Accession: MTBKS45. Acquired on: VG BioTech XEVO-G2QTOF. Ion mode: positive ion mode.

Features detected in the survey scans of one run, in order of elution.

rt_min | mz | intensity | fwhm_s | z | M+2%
2.12 | 307.098 | 2.8e2 | 1 | - | -
2.12 | 146.061 | 6.2e2 | 3 | - | -
2.12 | 308.093 | 3.1e2 | 2 | - | -
2.13 | 110.020 | 3.0e2 | 2 | - | -
2.13 | 158.003 | 3.2e2 | 3 | - | -
2.14 | 128.950 | 3.3e2 | 1 | - | -
2.14 | 178.124 | 3.2e2 | 1 | - | -
2.15 | 186.957 | 6.0e2 | 3 | - | -
2.15 | 130.967 | 4.2e2 | 2 | - | -
2.15 | 271.075 | 3.4e2 | 1 | - | -
2.16 | 111.020 | 3.7e2 | 2 | - | -
2.16 | 171.149 | 3.3e2 | 1 | - | -
2.17 | 130.969 | 3.0e2 | 0 | - | -
2.17 | 324.097 | 3.7e2 | 1 | - | -
2.17 | 182.988 | 2.8e2 | 1 | - | -
2.18 | 271.076 | 4.5e2 | 2 | - | -
2.18 | 130.966 | 3.7e2 | 3 | - | -
2.19 | 209.042 | 6.4e2 | 1 | - | -
2.19 | 186.957 | 5.3e2 | 1 | - | -
2.19 | 227.078 | 4.9e2 | 1 | - | -
2.20 | 164.068 | 3.9e2 | 1 | - | -
2.21 | 111.019 | 4.1e2 | 3 | - | -
2.21 | 192.064 | 4.9e2 | 2 | - | -
2.21 | 324.099 | 3.7e2 | 3 | - | -
2.21 | 211.080 | 4.1e2 | 1 | - | -
2.22 | 227.075 | 5.8e2 | 1 | - | -
2.22 | 443.157 | 2.6e2 | 1 | - | -
2.22 | 209.051 | 4.5e2 | 1 | - | -
2.22 | 211.076 | 4.3e2 | 1 | - | -
2.22 | 224.077 | 2.9e2 | 1 | - | -
2.23 | 302.125 | 3.6e2 | 1 | - | -
2.23 | 158.000 | 3.1e2 | 1 | - | -
2.24 | 164.069 | 3.6e2 | 2 | - | -
2.24 | 130.964 | 2.8e2 | 1 | - | -
2.24 | 175.119 | 2.8e2 | 4 | - | -
2.24 | 130.967 | 3.7e2 | 1 | - | -
2.24 | 113.966 | 2.8e2 | 1 | - | -
2.25 | 129.037 | 4.6e2 | 1 | - | -
2.25 | 158.004 | 3.1e2 | 2 | - | -
2.26 | 186.958 | 6.2e2 | 1 | - | -
